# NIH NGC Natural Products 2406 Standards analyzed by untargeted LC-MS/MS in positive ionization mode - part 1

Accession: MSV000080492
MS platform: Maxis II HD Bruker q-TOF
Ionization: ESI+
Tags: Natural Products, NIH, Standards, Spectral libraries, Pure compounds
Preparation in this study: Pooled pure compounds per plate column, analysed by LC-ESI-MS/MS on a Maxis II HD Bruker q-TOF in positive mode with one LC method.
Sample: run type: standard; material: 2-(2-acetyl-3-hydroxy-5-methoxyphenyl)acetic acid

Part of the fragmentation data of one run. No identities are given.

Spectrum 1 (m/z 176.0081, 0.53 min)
| m/z | rel. int. |
|---|---|
| 95.008 | 100 |
| 104.014 | 45 |
| 116.005 | 27 |
| 86.003 | 20 |
| 125.009 | 20 |
| 95.996 | 12 |
| 77.985 | 4 |

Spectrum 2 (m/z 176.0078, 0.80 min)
| m/z | rel. int. |
|---|---|
| 95.008 | 100 |
| 116.006 | 25 |
| 104.013 | 23 |
| 86.002 | 15 |
| 95.997 | 8 |
| 146.006 | 6 |
| 86.992 | 6 |
| 105.013 | 4 |

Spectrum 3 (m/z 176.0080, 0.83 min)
| m/z | rel. int. |
|---|---|
| 95.008 | 100 |
| 86.003 | 41 |
| 116.003 | 33 |
| 104.012 | 32 |
| 125.009 | 21 |
| 146.006 | 20 |
| 76.996 | 16 |
| 86.991 | 9 |
| 76.026 | 6 |
| 117.997 | 6 |
| 107.988 | 5 |
| 97.007 | 5 |
| 113.028 | 4 |
| 156.984 | 4 |
| 87.995 | 4 |
| 105.010 | 4 |

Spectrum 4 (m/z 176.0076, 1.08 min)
| m/z | rel. int. |
|---|---|
| 95.009 | 100 |
| 104.014 | 57 |
| 86.001 | 38 |
| 86.992 | 27 |
| 125.011 | 23 |
| 116.005 | 23 |
| 146.009 | 13 |
| 95.998 | 12 |
| 85.978 | 11 |
| 76.997 | 8 |
| 118.001 | 7 |
| 126.001 | 6 |
| 86.964 | 5 |
| 138.973 | 5 |
| 77.988 | 5 |
| 78.112 | 5 |
| 105.010 | 4 |
| 102.957 | 4 |
| 84.015 | 4 |

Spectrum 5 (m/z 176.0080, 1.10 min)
| m/z | rel. int. |
|---|---|
| 95.010 | 100 |
| 104.014 | 55 |
| 116.006 | 28 |
| 86.004 | 22 |
| 146.006 | 12 |
| 125.011 | 11 |
| 76.998 | 8 |
| 86.059 | 5 |
| 108.010 | 5 |
| 127.004 | 4 |

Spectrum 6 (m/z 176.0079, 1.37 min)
| m/z | rel. int. |
|---|---|
| 95.009 | 100 |
| 104.013 | 33 |
| 86.003 | 29 |
| 116.005 | 27 |
| 125.010 | 25 |
| 95.997 | 19 |
| 107.989 | 13 |
| 146.007 | 11 |
| 97.003 | 11 |
| 76.999 | 9 |
| 86.992 | 8 |
| 95.112 | 6 |
| 117.000 | 5 |
| 100.981 | 5 |
| 109.989 | 5 |
| 87.998 | 5 |
| 108.010 | 4 |

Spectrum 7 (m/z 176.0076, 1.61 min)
| m/z | rel. int. |
|---|---|
| 95.009 | 100 |
| 104.014 | 55 |
| 86.003 | 41 |
| 116.005 | 28 |
| 146.004 | 16 |
| 125.011 | 14 |
| 97.004 | 11 |
| 86.995 | 9 |
| 79.022 | 8 |
| 96.003 | 7 |
| 75.061 | 5 |
| 112.965 | 4 |

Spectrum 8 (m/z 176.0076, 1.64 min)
| m/z | rel. int. |
|---|---|
| 95.008 | 100 |
| 104.013 | 77 |
| 116.005 | 29 |
| 86.003 | 28 |
| 125.010 | 13 |
| 86.993 | 11 |
| 95.999 | 7 |
| 76.995 | 7 |
| 94.987 | 7 |

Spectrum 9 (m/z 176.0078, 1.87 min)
| m/z | rel. int. |
|---|---|
| 95.008 | 100 |
| 104.012 | 34 |
| 116.004 | 30 |
| 86.002 | 20 |
| 96.000 | 12 |
| 125.009 | 8 |
| 146.009 | 7 |
| 76.995 | 7 |

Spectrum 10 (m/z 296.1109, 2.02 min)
| m/z | rel. int. |
|---|---|
| 193.048 | 100 |
| 278.104 | 57 |
| 250.103 | 28 |
| 165.054 | 25 |
| 222.075 | 25 |
| 150.029 | 23 |
| 210.078 | 8 |
| 152.052 | 8 |
| 279.106 | 7 |
| 251.107 | 7 |
| 105.034 | 6 |
| 194.048 | 6 |
| 218.993 | 6 |
| 223.075 | 6 |
| 153.053 | 6 |
| 278.057 | 6 |
| 259.828 | 6 |
| 77.040 | 5 |
| 218.040 | 5 |
| 181.060 | 5 |
| 195.067 | 5 |
| 208.058 | 5 |
| 167.069 | 4 |
| 160.044 | 4 |
| 209.061 | 4 |

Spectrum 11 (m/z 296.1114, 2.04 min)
| m/z | rel. int. |
|---|---|
| 193.049 | 100 |
| 165.055 | 34 |
| 278.099 | 33 |
| 210.072 | 21 |
| 194.050 | 18 |
| 150.031 | 16 |
| 250.107 | 14 |
| 222.074 | 12 |
| 178.024 | 11 |
| 192.066 | 10 |
| 296.109 | 8 |
| 279.100 | 8 |
| 166.058 | 7 |
| 84.083 | 5 |
| 153.056 | 5 |
| 179.050 | 4 |
| 221.072 | 4 |
| 134.057 | 4 |

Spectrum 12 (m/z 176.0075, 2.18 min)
| m/z | rel. int. |
|---|---|
| 104.015 | 100 |
| 95.009 | 95 |
| 125.011 | 54 |
| 116.004 | 50 |
| 96.000 | 40 |
| 86.002 | 31 |
| 77.987 | 23 |
| 103.995 | 10 |
| 108.991 | 9 |
| 118.943 | 7 |
| 86.994 | 7 |
| 103.873 | 7 |
| 125.998 | 6 |
| 116.993 | 5 |
| 156.981 | 5 |
| 85.977 | 5 |

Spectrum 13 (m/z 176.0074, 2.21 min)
| m/z | rel. int. |
|---|---|
| 95.009 | 100 |
| 104.013 | 48 |
| 125.011 | 31 |
| 86.002 | 30 |
| 116.005 | 22 |
| 95.999 | 12 |
| 102.956 | 5 |
| 98.979 | 4 |
| 148.000 | 4 |

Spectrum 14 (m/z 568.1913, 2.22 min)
| m/z | rel. int. |
|---|---|
| 392.126 | 100 |
| 568.192 | 97 |
| 438.131 | 90 |
| 348.095 | 34 |
| 395.111 | 25 |
| 230.036 | 24 |
| 244.052 | 20 |
| 198.097 | 19 |
| 352.084 | 18 |
| 393.128 | 18 |
| 193.023 | 18 |
| 87.043 | 17 |
| 262.059 | 17 |
| 350.076 | 17 |
| 207.044 | 15 |
| 394.122 | 15 |
| 247.080 | 15 |
| 233.058 | 14 |
| 122.025 | 13 |
| 316.108 | 12 |
| 334.084 | 12 |
| 306.112 | 11 |
| 402.154 | 11 |
| 393.270 | 11 |
| 397.104 | 10 |
| 274.099 | 9 |
| 282.051 | 9 |
| 347.093 | 9 |
| 195.180 | 9 |
| 188.137 | 9 |
| 421.131 | 9 |
| 196.028 | 9 |
| 281.829 | 9 |
| 381.091 | 8 |
| 378.072 | 8 |
| 317.115 | 8 |

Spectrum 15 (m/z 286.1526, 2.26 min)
| m/z | rel. int. |
|---|---|
| 269.128 | 100 |
| 211.091 | 37 |
| 241.133 | 20 |
| 204.068 | 16 |
| 104.031 | 14 |
| 157.937 | 11 |
| 160.081 | 11 |
| 196.112 | 10 |
| 120.043 | 9 |
| 227.116 | 9 |
| 253.094 | 9 |
| 158.059 | 9 |
| 185.073 | 8 |
| 230.067 | 8 |
| 228.141 | 7 |
| 231.053 | 7 |
| 224.102 | 7 |
| 226.122 | 7 |
| 199.158 | 7 |
| 240.085 | 6 |
| 199.038 | 5 |
| 159.089 | 5 |
| 227.214 | 5 |

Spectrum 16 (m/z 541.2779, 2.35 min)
| m/z | rel. int. |
|---|---|
| 271.142 | 100 |
| 214.072 | 47 |
| 272.144 | 14 |
| 215.076 | 10 |

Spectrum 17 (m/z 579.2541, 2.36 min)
| m/z | rel. int. |
|---|---|
| 293.124 | 100 |
| 309.119 | 32 |
| 236.053 | 28 |
| 294.125 | 11 |
| 310.119 | 5 |

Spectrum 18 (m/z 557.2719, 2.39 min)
| m/z | rel. int. |
|---|---|
| 271.143 | 100 |
| 214.072 | 40 |
| 287.138 | 26 |
| 272.144 | 17 |
| 230.067 | 8 |
| 215.078 | 7 |
| 204.066 | 6 |
| 270.112 | 4 |

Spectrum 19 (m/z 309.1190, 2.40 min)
| m/z | rel. int. |
|---|---|
| 309.121 | 100 |
| 252.047 | 32 |
| 251.038 | 17 |
| 237.028 | 12 |
| 74.931 | 8 |
| 188.228 | 7 |
| 182.069 | 7 |
| 165.100 | 6 |
| 307.064 | 5 |
| 152.984 | 3 |
| 155.058 | 3 |

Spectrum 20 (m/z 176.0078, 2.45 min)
| m/z | rel. int. |
|---|---|
| 95.009 | 100 |
| 104.014 | 56 |
| 125.009 | 25 |
| 86.004 | 21 |
| 116.004 | 20 |
| 86.994 | 14 |
| 95.999 | 11 |
| 107.002 | 8 |
| 117.001 | 8 |
| 76.998 | 8 |
| 97.001 | 8 |
| 105.011 | 7 |
| 118.003 | 6 |
| 87.993 | 6 |
| 76.954 | 4 |

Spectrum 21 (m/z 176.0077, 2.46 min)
| m/z | rel. int. |
|---|---|
| 95.009 | 100 |
| 104.015 | 43 |
| 86.004 | 25 |
| 116.004 | 20 |
| 95.998 | 18 |
| 125.013 | 12 |
| 86.991 | 8 |

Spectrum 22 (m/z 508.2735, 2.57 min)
| m/z | rel. int. |
|---|---|
| 181.096 | 100 |
| 377.181 | 60 |
| 306.143 | 44 |
| 70.066 | 40 |
| 127.049 | 36 |
| 132.100 | 27 |
| 378.180 | 24 |
| 490.262 | 17 |
| 278.158 | 11 |
| 306.118 | 10 |
| 379.193 | 10 |
| 301.059 | 8 |
| 86.096 | 8 |
| 142.107 | 8 |
| 72.079 | 7 |
| 300.197 | 7 |
| 152.079 | 6 |
| 277.103 | 6 |
| 311.019 | 6 |
| 323.133 | 6 |
| 182.070 | 6 |
| 258.126 | 6 |
| 72.040 | 6 |
| 249.052 | 6 |
| 307.141 | 6 |
| 308.100 | 6 |
| 378.101 | 6 |
| 183.094 | 5 |
| 178.058 | 5 |
| 377.078 | 5 |
| 490.204 | 5 |
| 287.142 | 4 |
| 491.258 | 4 |

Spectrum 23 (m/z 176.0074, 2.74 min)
| m/z | rel. int. |
|---|---|
| 95.008 | 100 |
| 104.014 | 47 |
| 86.004 | 32 |
| 116.003 | 21 |
| 125.011 | 18 |
| 86.995 | 16 |
| 76.998 | 10 |
| 77.990 | 6 |
| 118.945 | 5 |
| 94.987 | 5 |
| 96.000 | 5 |

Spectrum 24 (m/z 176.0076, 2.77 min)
| m/z | rel. int. |
|---|---|
| 95.008 | 100 |
| 104.014 | 85 |
| 86.000 | 27 |
| 125.010 | 19 |
| 116.004 | 16 |
| 76.998 | 14 |
| 86.991 | 12 |
| 146.009 | 10 |
| 106.998 | 8 |
| 95.994 | 6 |
| 96.009 | 6 |
| 87.999 | 6 |
| 116.994 | 5 |
| 95.115 | 4 |

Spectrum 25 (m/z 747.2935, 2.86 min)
| m/z | rel. int. |
|---|---|
| 223.097 | 100 |
| 179.070 | 100 |
| 153.054 | 94 |
| 147.044 | 55 |
| 359.150 | 46 |
| 389.158 | 36 |
| 191.071 | 27 |
| 509.184 | 26 |
| 149.059 | 25 |
| 163.077 | 24 |
| 371.150 | 20 |
| 193.087 | 20 |
| 231.102 | 17 |
| 369.130 | 17 |
| 187.076 | 12 |
| 161.060 | 12 |
| 265.099 | 11 |
| 199.073 | 10 |
| 351.131 | 10 |
| 206.090 | 9 |
| 299.100 | 9 |
| 360.165 | 8 |
| 133.065 | 8 |
| 123.043 | 8 |
| 221.072 | 8 |
| 314.105 | 7 |
| 387.152 | 7 |
| 342.146 | 7 |
| 729.282 | 7 |
| 571.098 | 7 |
| 399.139 | 7 |
| 177.053 | 7 |
| 135.080 | 6 |
| 581.747 | 6 |
| 161.027 | 6 |
| 291.084 | 6 |

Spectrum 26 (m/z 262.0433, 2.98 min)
| m/z | rel. int. |
|---|---|
| 193.033 | 100 |
| 163.034 | 62 |
| 79.021 | 49 |
| 148.009 | 47 |
| 248.038 | 43 |
| 117.069 | 25 |
| 112.094 | 21 |
| 184.035 | 19 |
| 172.042 | 19 |
| 200.046 | 18 |
| 129.067 | 18 |
| 251.023 | 17 |
| 229.024 | 15 |
| 231.026 | 15 |
| 155.037 | 14 |
| 255.055 | 14 |
| 171.079 | 14 |
| 184.992 | 13 |
| 202.040 | 13 |
| 154.026 | 13 |
| 120.924 | 12 |
| 217.075 | 12 |
| 243.084 | 12 |
| 155.017 | 12 |
| 223.023 | 12 |
| 251.066 | 12 |
| 207.031 | 12 |
| 256.062 | 12 |
| 209.047 | 11 |
| 230.232 | 11 |
| 253.030 | 10 |
| 103.064 | 10 |
| 216.032 | 10 |

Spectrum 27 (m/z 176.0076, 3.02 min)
| m/z | rel. int. |
|---|---|
| 95.009 | 100 |
| 104.014 | 25 |
| 86.003 | 20 |
| 116.006 | 18 |
| 95.998 | 15 |
| 86.992 | 9 |
| 125.009 | 6 |

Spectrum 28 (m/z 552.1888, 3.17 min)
| m/z | rel. int. |
|---|---|
| 287.088 | 100 |
| 288.093 | 26 |
| 305.101 | 12 |
| 306.100 | 5 |

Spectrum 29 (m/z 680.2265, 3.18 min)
| m/z | rel. int. |
|---|---|
| 416.130 | 100 |
| 302.091 | 62 |
| 287.070 | 44 |
| 425.137 | 17 |
| 273.070 | 15 |
| 343.070 | 14 |
| 278.058 | 13 |
| 265.105 | 12 |
| 295.079 | 12 |
| 293.086 | 11 |
| 311.098 | 11 |
| 264.097 | 10 |
| 259.071 | 9 |
| 417.134 | 8 |
| 221.083 | 8 |
| 286.077 | 7 |
| 271.057 | 5 |
| 303.098 | 5 |
| 265.071 | 4 |
| 280.065 | 4 |
| 375.049 | 4 |

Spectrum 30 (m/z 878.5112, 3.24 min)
| m/z | rel. int. |
|---|---|
| 306.159 | 100 |
| 449.251 | 37 |
| 273.135 | 14 |
| 299.153 | 11 |
| 449.745 | 11 |
| 251.163 | 8 |
| 255.125 | 8 |
| 216.082 | 7 |
| 459.207 | 6 |
| 361.156 | 6 |
| 155.048 | 6 |
| 169.058 | 6 |
| 190.085 | 6 |
| 407.201 | 6 |
| 231.092 | 5 |
| 243.086 | 5 |
| 307.155 | 5 |
| 217.070 | 5 |
| 95.083 | 5 |
| 349.154 | 5 |
| 181.157 | 5 |
| 160.055 | 4 |
| 271.086 | 4 |
| 276.136 | 4 |
| 281.147 | 4 |
| 257.148 | 4 |
